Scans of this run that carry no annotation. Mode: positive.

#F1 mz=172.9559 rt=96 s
74.006 999
75.012 211
77.029 146
72.999 125
51.015 101
65.029 68
50.008 57
86.004 35
64.020 33
85.959 29
132.062 27
83.964 27
104.041 21
78.036 20

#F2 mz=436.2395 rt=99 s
111.058 999
72.998 907
77.037 852
90.019 753
67.054 707
88.020 673
94.064 633
56.049 606
81.036 570
79.055 544
57.069 514
80.057 511
119.082 503
115.056 482
131.052 476
131.065 475
95.008 434
78.031 424
199.977 423
82.065 416
72.078 392
240.086 390
225.099 387
110.057 378
167.062 375
173.073 374
83.046 370
166.065 345

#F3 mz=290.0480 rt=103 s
77.038 999
105.033 654
89.038 388
101.038 299
127.055 289
78.042 136
76.030 108
140.044 97
51.024 95
145.008 89
128.060 88
102.043 85
106.038 80
104.026 78
216.011 68
116.050 66
134.013 66
84.974 66
171.024 61
135.025 58
113.042 52
130.063 50
90.044 49
91.056 49
80.047 48
129.031 47
103.055 46
115.051 45

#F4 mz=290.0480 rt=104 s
77.006 999
104.990 359
89.000 334
100.994 252
153.999 156
103.010 124
126.998 120
128.002 114
181.984 112
170.951 103
132.955 93
56.957 89
90.001 88
120.959 86
115.997 79
115.003 75
133.964 74
101.989 72
129.013 72
75.998 70
78.011 69
110.938 61
144.012 61
105.990 59
95.043 57
84.936 56
69.956 50
68.965 49

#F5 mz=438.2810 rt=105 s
55.031 999
69.042 411
54.995 355
103.016 305
65.010 268
132.029 266
70.035 265
303.991 257
130.015 256
148.012 246
95.048 240
56.026 210
172.049 185
191.013 182
147.005 182
166.989 181
109.006 162
308.995 156
167.994 146
133.047 145
217.996 127
167.002 125
80.973 124
152.995 115
142.018 113
193.023 111
235.988 109
59.033 106

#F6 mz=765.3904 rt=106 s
91.053 999
131.080 911
380.221 760
97.073 729
98.025 709
542.261 696
136.109 674
106.028 558
311.114 541
141.067 539
199.149 527
108.078 525
124.034 494
162.082 490
244.129 481
129.071 441
331.168 422
185.039 420
381.213 408
128.063 387
105.070 382
225.966 381
169.046 380
246.140 379
197.091 377
182.115 376
307.133 365
450.214 344

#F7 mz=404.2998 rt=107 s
60.055 999
55.064 375
67.067 213
81.084 153
79.068 104
95.103 98
69.083 87
70.044 52
88.054 50
97.116 36
77.053 35
82.090 34
91.070 31
83.061 31
53.048 26
66.056 26
59.061 25
106.071 21
173.121 21
130.097 20
57.080 20

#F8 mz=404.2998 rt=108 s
60.055 999
67.066 250
55.064 243
95.101 204
81.084 109
91.071 106
88.055 90
79.070 84
65.049 73
70.042 67
83.098 60
69.081 53
57.079 41
77.050 37
71.043 36
55.028 35
93.084 33
89.061 31
56.067 27
68.069 27
82.087 21
84.095 20

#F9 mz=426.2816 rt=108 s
71.064 999
70.076 972
110.042 810
169.100 779
82.084 744
154.082 691
126.068 540
217.110 486
84.056 473
103.077 443
110.080 353
147.019 339
95.028 335
152.132 332
110.015 315
150.072 314
133.018 311
227.167 301
172.107 287
237.161 274
150.100 227
140.071 216
384.710 189
155.101 166
86.113 162
207.136 161
172.071 155
344.152 119

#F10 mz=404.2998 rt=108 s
60.055 999
55.064 515
67.067 308
81.083 154
69.082 142
95.102 139
88.056 104
106.070 81
70.042 62
79.068 49
97.081 48
61.053 43
293.316 36
91.069 33
65.051 33
96.105 32
235.164 30
103.073 30
110.080 28
83.037 28
71.061 26
56.067 26
106.093 26
121.070 24
94.044 21
93.085 21
135.108 21
87.061 20

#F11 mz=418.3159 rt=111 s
56.043 999
74.051 869
55.048 279
67.046 240
57.027 231
81.060 170
84.035 136
69.062 116
57.062 96
95.075 90
57.046 81
79.044 62
68.048 60
85.032 59
91.043 59
83.074 41
71.039 39
70.061 36
102.045 36
105.056 35
75.052 33
77.030 32
144.064 25
218.052 24
121.084 24
97.071 24
160.023 23
58.059 22

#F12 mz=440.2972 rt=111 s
84.035 999
83.049 431
79.044 351
81.022 265
67.045 234
77.026 212
348.071 177
107.030 165
59.040 157
251.092 157
69.064 142
98.092 137
212.058 121
89.031 108
202.133 105
299.090 101
128.033 99
132.062 95
163.069 87
346.762 75
165.085 74
162.068 72
220.088 72
339.155 68
78.953 65
88.070 63
85.038 60
97.956 60

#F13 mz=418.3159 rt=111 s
56.043 999
74.052 654
55.048 219
67.047 208
95.075 147
102.042 143
81.059 125
57.027 115
57.043 77
93.057 66
69.062 53
79.044 53
84.034 49
57.063 45
94.062 44
65.029 42
75.057 38
91.044 36
83.078 34
132.047 31
77.027 30
224.212 25
130.052 25
409.987 25
154.064 23
59.042 22
109.088 22
55.012 21

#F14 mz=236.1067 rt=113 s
51.018 999
77.029 204
165.049 131
115.040 128
139.036 116
52.021 109
164.041 109
75.016 100
79.045 90
55.047 78
91.045 44
163.033 41
189.050 41
141.041 36
153.049 32
177.038 30
151.033 28
102.027 22

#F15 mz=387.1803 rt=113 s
105.057 999
77.029 680
79.045 355
103.041 284
106.059 145
104.044 76
91.043 50
51.016 50
65.030 44
78.034 30
133.022 24
81.025 22
92.041 22

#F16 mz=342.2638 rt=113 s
60.037 999
55.048 739
67.046 222
81.060 180
69.061 149
79.044 95
57.062 76
77.029 70
91.042 60
56.052 56
56.044 44
70.019 39
61.042 30
95.073 28
65.031 27
84.035 20

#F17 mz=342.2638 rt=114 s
60.037 999
55.047 505
67.045 175
61.039 80
69.063 75
56.049 60
79.045 58
81.060 53
88.032 51
57.065 35
119.066 30
94.052 26
250.198 24
77.027 23
53.032 21

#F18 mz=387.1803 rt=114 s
105.057 999
77.029 605
79.045 534
103.042 150
91.042 73
51.016 54
106.061 46
65.029 40
78.031 37
80.047 35
56.043 23

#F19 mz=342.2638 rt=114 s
60.037 999
55.048 688
79.044 140
81.061 104
67.045 67
68.048 49
96.075 37
56.040 37
83.076 36
53.032 35
70.019 32
93.056 25
69.062 24

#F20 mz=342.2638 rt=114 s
60.038 999
55.048 546
67.046 138
69.061 113
57.062 47
56.052 42
95.074 39
96.030 35
70.020 32
66.036 31
84.077 30
79.048 29
105.063 27
144.937 24
165.028 23
91.044 21

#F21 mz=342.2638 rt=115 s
60.037 999
55.048 480
69.062 159
67.045 109
77.029 87
88.027 64
81.060 60
56.050 40
53.032 37
70.066 36
188.093 35
102.039 32
79.047 26
57.065 26
95.072 22

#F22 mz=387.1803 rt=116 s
105.058 999
77.030 460
79.045 366
103.043 144
91.045 106
106.062 103
80.048 65
69.027 32
78.033 32
51.015 23
104.044 23
65.030 22

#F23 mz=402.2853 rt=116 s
60.037 999
55.047 438
57.027 299
67.046 266
81.061 149
69.062 145
91.043 141
55.011 86
61.040 66
79.046 65
105.058 59
69.026 51
95.076 51
107.071 47
88.032 47
92.049 44
83.040 44
83.074 43
93.059 42
68.040 40
56.042 35
70.058 35
57.064 34
121.015 33
70.020 33
70.067 29
53.033 23

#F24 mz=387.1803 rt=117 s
105.058 999
79.044 519
77.029 307
103.043 239
106.061 98
91.045 83
92.046 46
51.017 40
80.047 39
93.060 30
104.043 29
58.066 27
55.049 20

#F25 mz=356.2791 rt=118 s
60.037 999
55.048 597
56.043 528
57.027 248
74.051 199
81.060 162
67.048 152
69.060 102
79.045 80
61.041 59
145.965 48
57.065 46
68.047 44
93.057 39
74.019 37
70.019 29
98.011 28
186.021 25
83.077 24
55.010 24
84.036 24
65.029 21
117.043 21

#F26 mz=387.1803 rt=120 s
105.089 999
79.068 567
77.052 506
103.072 252
106.092 112
51.032 65
91.069 56
78.057 37
104.078 33
53.047 30

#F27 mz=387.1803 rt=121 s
105.090 999
79.069 477
77.053 434
103.072 287
106.091 140
91.070 92
51.032 57
78.056 32
80.072 30
104.077 23

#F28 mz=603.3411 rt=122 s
178.052 999
131.065 894
136.093 634
148.020 508
71.080 454
179.062 434
312.135 403
119.073 358
120.025 318
149.067 252
290.066 194
67.047 179
166.993 137
159.057 93
129.037 78
121.053 73
178.082 48

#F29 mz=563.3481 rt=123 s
91.043 999
70.057 816
105.058 781
67.047 607
93.059 512
77.028 510
68.042 478
130.061 438
94.055 418
108.068 414
165.049 412
79.044 381
132.067 375
148.065 363
84.035 356
122.049 356
212.080 344
129.057 337
198.070 327
167.063 327
55.047 321
141.056 318
143.070 317
115.043 315
128.047 306
107.071 296
131.074 295
233.102 293

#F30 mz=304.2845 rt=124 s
56.043 999
88.064 778
58.058 545
57.063 469
55.049 421
74.052 363
53.032 243
129.039 225
60.037 133
68.038 71
249.074 68
202.050 43

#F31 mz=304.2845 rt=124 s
57.062 999
56.043 777
74.050 360
88.068 253
55.048 153
60.037 139
57.045 130
165.045 95
140.029 86
118.070 84
257.907 69
70.056 58
53.035 41

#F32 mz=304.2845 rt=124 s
56.043 999
57.062 664
60.036 216
120.064 157
107.064 115
178.059 89
118.076 76
70.058 66
74.052 55
88.067 46
58.056 39
79.042 23

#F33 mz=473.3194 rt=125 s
84.036 999
56.043 266
86.086 208
102.044 111
55.048 88
69.061 63
81.060 27
83.076 27
67.048 26
85.039 25
95.077 25
57.063 23
85.020 21

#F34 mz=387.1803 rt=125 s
105.058 999
77.030 583
79.045 582
103.043 146
84.034 96
106.061 95
56.043 71
91.044 62
104.045 52
65.032 47
55.047 43
51.018 42
78.031 42
57.027 38
80.049 22
67.046 21
74.053 21

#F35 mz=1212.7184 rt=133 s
1212.713 999
804.466 382
871.496 351
431.234 266
732.480 247
805.469 224
872.501 206
1048.636 132
463.252 112
391.261 104
1043.539 57
806.473 57
733.483 55
464.252 52
661.470 48
707.468 48
449.280 45
1049.634 45
595.338 43
935.541 40
537.300 39
873.493 38
1042.520 38
716.503 37
706.449 36
1049.673 36
336.209 34
661.442 32

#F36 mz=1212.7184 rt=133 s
1212.712 999
804.469 452
871.493 319
805.471 289
391.264 222
872.489 173
431.235 171
463.251 140
732.479 135
733.476 95
661.444 76
364.196 59
873.490 53
706.475 51
707.417 48
546.268 47
806.464 46
733.503 46
576.328 43
1049.641 42
708.466 41
491.282 41
935.553 40
1042.599 38
392.271 36
449.256 35
806.489 33
707.472 33

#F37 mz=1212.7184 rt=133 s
1212.705 999
804.471 400
871.492 210
805.457 201
463.245 194
805.481 190
391.266 182
872.484 163
431.235 120
732.481 114
634.312 97
1048.627 76
661.440 72
1042.519 70
873.520 70
733.485 67
707.412 55
365.243 50
1049.630 47
1042.549 42
707.452 42
432.234 40
760.493 39
1043.542 37
59.049 37
279.123 37
806.464 37
562.375 36

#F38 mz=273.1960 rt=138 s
92.039 999
65.031 525
120.030 508
173.051 294
119.023 255
92.016 248
89.029 160
104.037 149
91.031 145
55.011 119
121.032 88
55.048 74
64.022 72
67.044 70
93.042 69
133.054 62
66.032 60
115.040 60
104.016 57
51.018 55
131.047 51
82.017 48
161.047 47
160.043 44
132.049 42
105.040 41
114.016 40
56.040 40

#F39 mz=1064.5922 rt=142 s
1000.591 999
1001.592 976
677.376 270
887.506 210
756.415 182
1002.591 175
774.420 137
915.547 137
613.385 136
361.218 130
888.512 121
678.387 116
684.431 112
335.204 107
914.552 100
481.255 96
1003.572 93
564.294 89
775.428 88
433.204 87
786.467 86
81.065 80
889.516 78
451.216 75
1003.602 75
562.377 75
930.505 73
488.297 72

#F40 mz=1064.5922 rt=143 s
1000.590 999
1001.590 814
1002.590 370
677.378 231
887.502 215
564.295 161
361.220 157
451.211 117
678.384 114
888.497 112
914.546 112
756.403 110
290.184 100
433.205 92
757.409 92
930.499 90
685.422 87
972.572 87
931.509 85
684.428 84
928.595 74
562.375 72
915.537 68
929.590 65
774.429 65
86.096 61
929.559 61
658.394 59

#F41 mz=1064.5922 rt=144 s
1001.588 999
1000.591 932
1002.580 283
887.499 243
684.424 195
677.376 186
915.552 138
756.404 133
564.298 131
361.217 126
433.203 123
888.507 115
914.547 112
451.211 112
685.426 97
930.518 81
335.204 80
253.147 76
678.382 67
902.502 67
1050.563 64
757.411 64
830.470 63
613.398 62
336.190 56
594.349 56
641.376 55
928.596 55

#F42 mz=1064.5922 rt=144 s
1000.586 999
1001.590 876
756.416 255
1002.594 218
684.428 215
564.297 172
678.382 140
888.503 139
677.376 137
887.500 135
451.219 125
613.390 102
757.427 101
914.536 97
361.222 93
774.415 89
916.543 82
914.575 82
930.492 79
290.178 78
830.488 73
145.988 72
563.303 69
915.549 67
858.464 65
928.588 65
889.521 60
207.168 58

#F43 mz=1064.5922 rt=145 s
1000.589 999
1001.585 590
1002.596 250
887.505 225
361.216 216
677.374 197
433.196 171
774.411 167
684.424 149
368.179 141
564.292 130
888.508 126
756.416 120
678.375 120
915.551 117
931.503 105
757.420 97
164.067 93
685.426 76
109.098 72
451.220 70
930.525 70
663.360 66
335.199 60
914.564 55
394.149 54
886.556 50
594.329 49

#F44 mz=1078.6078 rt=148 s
1014.785 999
1015.788 700
1016.792 248
361.287 123
335.266 111
771.571 95
564.400 88
433.279 86
663.480 82
944.699 76
902.673 76
929.706 74
698.571 71
677.493 70
915.687 70
338.182 67
698.549 64
928.724 64
943.796 64
278.229 63
352.269 62
451.298 60
901.675 59
942.778 57
770.550 56
916.685 55
565.393 52
928.766 51

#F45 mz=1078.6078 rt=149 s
1015.789 999
1014.795 697
1016.788 219
698.575 185
901.671 182
770.560 127
451.296 114
271.186 106
361.281 96
1016.840 95
788.562 92
944.691 90
391.335 82
290.230 81
677.490 80
564.400 79
928.744 79
621.417 77
771.565 77
1017.842 74
345.289 71
663.485 70
72.091 68
433.271 67
784.561 60
1017.796 60
928.716 59
902.691 55

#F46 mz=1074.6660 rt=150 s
707.549 999
594.452 836
481.343 802
963.758 620
463.332 612
1014.781 494
832.646 438
391.340 436
760.647 412
850.654 352
961.745 345
964.764 344
708.552 287
758.626 281
830.632 278
320.286 248
833.639 215
851.663 206
831.627 196
365.310 182
595.456 177
687.584 176
962.744 168
392.336 164
759.637 164
464.332 160
848.651 156
733.616 133

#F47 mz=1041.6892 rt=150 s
86.112 999
356.305 468
102.072 328
199.215 269
357.306 178
72.093 164
227.213 141
201.157 135
87.115 116
226.254 110
84.059 110
329.302 101
185.196 79
245.224 78
328.306 65
229.156 55
227.259 52
200.218 46
228.221 42
338.284 42
470.406 41
130.069 40
202.157 40
215.136 39
103.073 31
243.175 28
154.074 27
358.316 27

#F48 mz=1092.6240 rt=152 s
1028.621 999
1029.627 674
1030.620 243
677.383 159
564.300 132
784.440 127
451.201 105
785.446 102
915.542 99
802.452 80
361.216 78
712.471 77
942.566 75
916.558 73
678.378 70
916.512 66
1031.621 65
956.616 63
463.248 59
958.540 56
713.449 48
267.166 48
594.339 48
565.313 47
712.446 46
434.198 45
1078.605 44
542.345 42

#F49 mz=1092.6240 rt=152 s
1028.617 999
1029.621 600
1030.618 258
677.374 196
784.430 130
915.533 105
564.295 100
916.534 97
958.532 91
803.449 80
433.198 66
956.625 64
678.383 62
361.216 61
942.583 57
641.412 57
712.450 54
943.583 53
785.448 51
277.126 46
987.559 43
189.063 40
944.565 38
368.185 38
335.201 37
802.459 36
713.451 34
758.407 34

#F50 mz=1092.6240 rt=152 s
1028.621 999
1029.624 657
677.379 227
1030.624 223
915.539 147
361.218 135
784.440 131
916.542 113
564.295 110
785.443 88
943.573 88
433.208 84
802.451 74
942.580 71
1031.615 69
678.382 67
958.542 62
1031.660 52
957.627 49
712.451 47
335.202 44
290.180 43
594.330 41
346.229 41
803.444 40
688.428 37
391.259 36
542.351 35

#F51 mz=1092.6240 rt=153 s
1028.616 999
1029.619 759
1030.635 227
712.451 187
958.530 148
784.437 145
942.576 112
916.521 108
361.220 107
677.375 105
785.430 101
915.536 100
1029.696 85
267.161 85
678.364 83
433.205 81
1031.646 80
290.184 76
564.294 76
916.560 69
1031.612 68
253.229 66
641.427 65
713.456 59
959.544 58
943.567 57
594.333 54
917.541 51

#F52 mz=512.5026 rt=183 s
57.080 999
70.078 273
88.092 264
55.064 244
102.108 231
71.099 200
81.083 126
73.041 76
155.055 75
67.066 64
74.073 49
232.135 43
84.095 43
72.104 41
109.119 41
58.082 40
89.093 39
95.104 38
179.113 37
79.065 36
90.093 35
106.106 31
385.340 31
266.113 30
111.071 28
235.164 26
266.328 25
119.104 25

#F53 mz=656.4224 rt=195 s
57.070 999
387.114 832
293.073 502
388.117 220
294.077 176
444.170 127
443.175 112
311.080 108
91.051 49
349.132 47
147.114 46
233.035 44
295.080 41
58.073 41
445.171 34
445.192 31
389.129 31
55.054 29
276.059 28
370.114 27
81.072 27
161.072 27
155.082 27
78.041 25
150.096 24
350.140 22
387.179 22
275.056 22

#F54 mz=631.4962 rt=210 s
57.070 999
250.062 683
306.122 460
362.185 280
170.035 181
156.019 118
307.128 105
212.084 97
184.053 96
251.064 92
363.188 80
58.073 79
174.033 76
418.246 72
70.067 60
226.098 42
265.131 40
85.099 40
240.108 38
81.066 38
128.142 38
130.074 38
230.092 38
137.134 33
91.055 31
419.254 30
106.072 30
196.050 29

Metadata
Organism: Antarctic bacteria
Instrument: Agilent QTOF
Treatment: lipopolysaccharide (LPS)
Medium: M2
Dataset: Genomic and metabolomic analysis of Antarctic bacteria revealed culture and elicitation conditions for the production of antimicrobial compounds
